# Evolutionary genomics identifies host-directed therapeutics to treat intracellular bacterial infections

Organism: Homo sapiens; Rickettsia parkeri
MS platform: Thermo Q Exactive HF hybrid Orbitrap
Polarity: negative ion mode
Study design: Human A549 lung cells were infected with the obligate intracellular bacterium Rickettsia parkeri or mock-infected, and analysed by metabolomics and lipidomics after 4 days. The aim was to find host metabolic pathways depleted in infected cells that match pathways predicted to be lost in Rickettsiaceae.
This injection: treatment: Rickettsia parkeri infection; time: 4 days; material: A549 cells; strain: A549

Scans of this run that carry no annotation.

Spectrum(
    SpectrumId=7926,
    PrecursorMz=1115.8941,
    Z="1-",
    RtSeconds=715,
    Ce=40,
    peak_list={301.774: 1185, 1025.824: 678, 1055.625: 599, 1055.872: 10000}
)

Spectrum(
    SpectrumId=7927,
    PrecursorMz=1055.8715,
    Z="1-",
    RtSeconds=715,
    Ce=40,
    peak_list={95.081: 637, 301.775: 791, 301.811: 916, 881.728: 742, 1025.824: 1017, 1055.870: 10000}
)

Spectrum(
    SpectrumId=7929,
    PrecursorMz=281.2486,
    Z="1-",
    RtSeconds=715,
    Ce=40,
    peak_list={281.176: 57, 281.248: 10000}
)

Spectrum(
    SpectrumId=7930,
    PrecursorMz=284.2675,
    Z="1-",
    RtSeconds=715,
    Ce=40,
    peak_list={61.987: 291, 72.973: 181, 98.052: 171, 253.940: 196, 284.268: 10000}
)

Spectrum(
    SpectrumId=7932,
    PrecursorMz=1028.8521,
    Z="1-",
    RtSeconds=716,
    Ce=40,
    peak_list={286.710: 7271, 301.802: 10000, 352.182: 7349, 373.022: 6167, 418.217: 6128}
)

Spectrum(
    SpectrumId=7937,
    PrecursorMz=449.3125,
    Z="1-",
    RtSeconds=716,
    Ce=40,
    peak_list={53.140: 4944, 58.419: 5273, 59.013: 5537, 87.197: 5757, 194.198: 5938, 265.362: 6973, 301.799: 10000}
)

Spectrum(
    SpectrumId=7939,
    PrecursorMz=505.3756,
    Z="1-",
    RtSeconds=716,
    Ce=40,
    peak_list={59.013: 10000, 445.354: 754}
)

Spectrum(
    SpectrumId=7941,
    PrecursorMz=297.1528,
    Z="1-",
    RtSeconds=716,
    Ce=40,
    peak_list={183.011: 4543, 184.020: 477, 216.010: 190, 279.234: 226, 297.153: 10000}
)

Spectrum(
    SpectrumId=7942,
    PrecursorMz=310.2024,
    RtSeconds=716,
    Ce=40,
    peak_list={96.959: 2415, 98.023: 10000, 107.971: 717, 248.201: 1302, 266.214: 1644, 301.814: 801}
)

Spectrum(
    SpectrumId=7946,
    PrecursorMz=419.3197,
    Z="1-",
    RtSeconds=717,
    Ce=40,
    peak_list={59.013: 10000, 169.097: 1335, 255.234: 1475, 293.724: 1281, 301.793: 2964, 352.923: 1271}
)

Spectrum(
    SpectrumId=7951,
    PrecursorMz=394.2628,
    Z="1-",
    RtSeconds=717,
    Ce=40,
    peak_list={59.012: 5137, 61.987: 10000, 96.959: 1342, 100.017: 1158, 183.011: 1383, 301.780: 2384, 309.174: 2393, 312.171: 2817, 326.191: 1387}
)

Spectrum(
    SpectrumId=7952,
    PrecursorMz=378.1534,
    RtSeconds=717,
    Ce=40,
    peak_list={59.011: 908, 61.987: 10000, 96.959: 2976, 98.024: 1181, 140.848: 854, 143.812: 846, 173.884: 834, 220.148: 2698, 221.154: 4639, 236.105: 4006, 293.178: 3972, 378.152: 5527}
)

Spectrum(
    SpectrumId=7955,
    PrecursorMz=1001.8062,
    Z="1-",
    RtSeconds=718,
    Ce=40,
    peak_list={687.488: 867, 941.785: 10000}
)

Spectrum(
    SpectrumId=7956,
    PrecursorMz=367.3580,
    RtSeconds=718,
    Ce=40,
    peak_list={61.987: 891, 158.987: 604, 301.786: 825, 309.173: 655, 367.358: 10000}
)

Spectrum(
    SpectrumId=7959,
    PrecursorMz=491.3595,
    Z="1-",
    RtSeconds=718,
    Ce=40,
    peak_list={54.813: 3254, 60.166: 3555, 172.499: 3596, 223.421: 3936, 301.788: 10000}
)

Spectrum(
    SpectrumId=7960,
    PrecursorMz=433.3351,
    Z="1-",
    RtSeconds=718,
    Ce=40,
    peak_list={59.013: 10000, 301.797: 796}
)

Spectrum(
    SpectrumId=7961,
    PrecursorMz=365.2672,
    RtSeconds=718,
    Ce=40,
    peak_list={59.013: 2010, 61.987: 685, 92.107: 778, 96.959: 788, 283.264: 10000, 297.152: 2235, 301.782: 1200, 365.267: 2605}
)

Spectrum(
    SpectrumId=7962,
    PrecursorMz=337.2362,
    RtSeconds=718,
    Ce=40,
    peak_list={59.013: 1421, 77.970: 648, 96.959: 3208, 149.195: 559, 255.232: 10000}
)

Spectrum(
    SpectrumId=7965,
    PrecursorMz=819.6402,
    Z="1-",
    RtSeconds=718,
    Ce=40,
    peak_list={61.987: 872, 84.986: 878, 256.803: 865, 301.787: 5239, 374.948: 773, 627.521: 10000, 711.960: 856, 759.621: 4829}
)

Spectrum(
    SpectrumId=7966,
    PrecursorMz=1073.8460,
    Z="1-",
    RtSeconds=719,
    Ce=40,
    peak_list={301.783: 630, 759.530: 668, 941.785: 2041, 997.788: 1979, 1013.823: 10000}
)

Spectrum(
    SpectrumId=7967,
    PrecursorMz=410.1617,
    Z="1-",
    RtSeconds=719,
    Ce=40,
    peak_list={61.987: 1290, 66.986: 523, 149.908: 498, 166.999: 475, 183.011: 2913, 301.794: 807, 325.184: 10000, 410.161: 1169}
)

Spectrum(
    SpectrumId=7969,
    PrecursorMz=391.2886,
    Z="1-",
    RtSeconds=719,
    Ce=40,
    peak_list={59.013: 10000}
)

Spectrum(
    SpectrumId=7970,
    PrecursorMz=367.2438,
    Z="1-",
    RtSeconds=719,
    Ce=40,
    peak_list={59.940: 2353, 61.987: 4737, 128.848: 2333, 220.125: 2558, 301.774: 10000, 301.817: 5586, 320.879: 2786}
)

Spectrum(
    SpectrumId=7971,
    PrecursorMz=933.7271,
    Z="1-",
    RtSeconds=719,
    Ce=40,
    peak_list={301.775: 1414, 301.807: 1289, 453.104: 854, 741.605: 10000, 873.705: 3384, 892.067: 923}
)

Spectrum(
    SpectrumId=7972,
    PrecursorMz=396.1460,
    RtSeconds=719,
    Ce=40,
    peak_list={61.987: 1426, 64.971: 548, 183.011: 3442, 210.024: 578, 311.169: 10000, 396.146: 1136}
)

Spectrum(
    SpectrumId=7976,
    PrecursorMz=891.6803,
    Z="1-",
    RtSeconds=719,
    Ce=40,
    peak_list={67.939: 1603, 127.006: 1722, 222.864: 1616, 301.786: 3701, 325.869: 1818, 699.559: 10000, 741.612: 7920, 831.654: 6865}
)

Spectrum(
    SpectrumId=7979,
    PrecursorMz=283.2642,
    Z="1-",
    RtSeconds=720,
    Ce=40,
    peak_list={283.264: 10000}
)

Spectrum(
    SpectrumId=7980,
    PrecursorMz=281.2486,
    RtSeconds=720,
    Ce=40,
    peak_list={281.151: 83, 281.248: 10000, 281.321: 89}
)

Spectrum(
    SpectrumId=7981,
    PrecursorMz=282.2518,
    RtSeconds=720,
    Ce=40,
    peak_list={50.591: 178, 55.787: 161, 96.958: 188, 164.622: 195, 164.639: 161, 282.252: 10000}
)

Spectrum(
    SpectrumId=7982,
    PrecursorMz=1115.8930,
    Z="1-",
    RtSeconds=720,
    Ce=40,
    peak_list={1025.820: 654, 1055.871: 10000, 1056.126: 453}
)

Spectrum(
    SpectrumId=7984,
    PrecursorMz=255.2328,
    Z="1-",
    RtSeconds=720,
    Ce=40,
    peak_list={255.233: 10000, 255.296: 89}
)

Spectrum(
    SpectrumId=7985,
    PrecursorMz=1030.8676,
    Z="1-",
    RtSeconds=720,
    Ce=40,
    peak_list={105.981: 4397, 202.183: 4487, 301.790: 9395, 367.290: 5059, 859.936: 5420, 970.816: 10000}
)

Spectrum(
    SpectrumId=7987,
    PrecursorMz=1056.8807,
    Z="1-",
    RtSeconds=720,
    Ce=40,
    peak_list={92.037: 486, 169.186: 434, 301.793: 947, 434.532: 570, 802.578: 585, 1013.825: 934, 1026.828: 865, 1056.872: 10000}
)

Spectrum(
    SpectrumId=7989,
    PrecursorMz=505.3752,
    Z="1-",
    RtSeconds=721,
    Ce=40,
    peak_list={59.012: 10000, 445.354: 620}
)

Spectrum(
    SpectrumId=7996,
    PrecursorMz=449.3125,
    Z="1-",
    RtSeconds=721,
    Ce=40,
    peak_list={59.076: 5488, 94.049: 6743, 301.800: 10000, 389.173: 6616}
)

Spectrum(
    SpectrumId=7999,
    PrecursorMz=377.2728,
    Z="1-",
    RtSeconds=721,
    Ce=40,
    peak_list={202.942: 5049, 231.813: 5898, 234.039: 5220, 301.783: 10000, 365.439: 5503, 373.906: 5972}
)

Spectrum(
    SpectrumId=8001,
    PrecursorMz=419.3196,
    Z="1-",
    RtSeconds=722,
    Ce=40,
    peak_list={59.013: 10000, 61.987: 1539, 90.044: 1515, 287.232: 1608, 301.763: 1487, 301.800: 2089}
)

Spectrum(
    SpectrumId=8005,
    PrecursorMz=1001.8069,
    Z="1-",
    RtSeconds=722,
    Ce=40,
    peak_list={301.806: 406, 687.485: 881, 941.786: 10000}
)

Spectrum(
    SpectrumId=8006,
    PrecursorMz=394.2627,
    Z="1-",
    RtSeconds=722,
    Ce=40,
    peak_list={59.013: 4675, 61.987: 10000, 96.959: 1146, 301.794: 1987, 312.173: 2131}
)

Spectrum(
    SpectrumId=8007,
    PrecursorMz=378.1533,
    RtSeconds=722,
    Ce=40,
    peak_list={61.987: 10000, 98.024: 887, 193.972: 862, 215.091: 966, 220.146: 1914, 221.153: 4092, 236.106: 3479, 293.178: 2720, 301.804: 1282, 378.153: 4990}
)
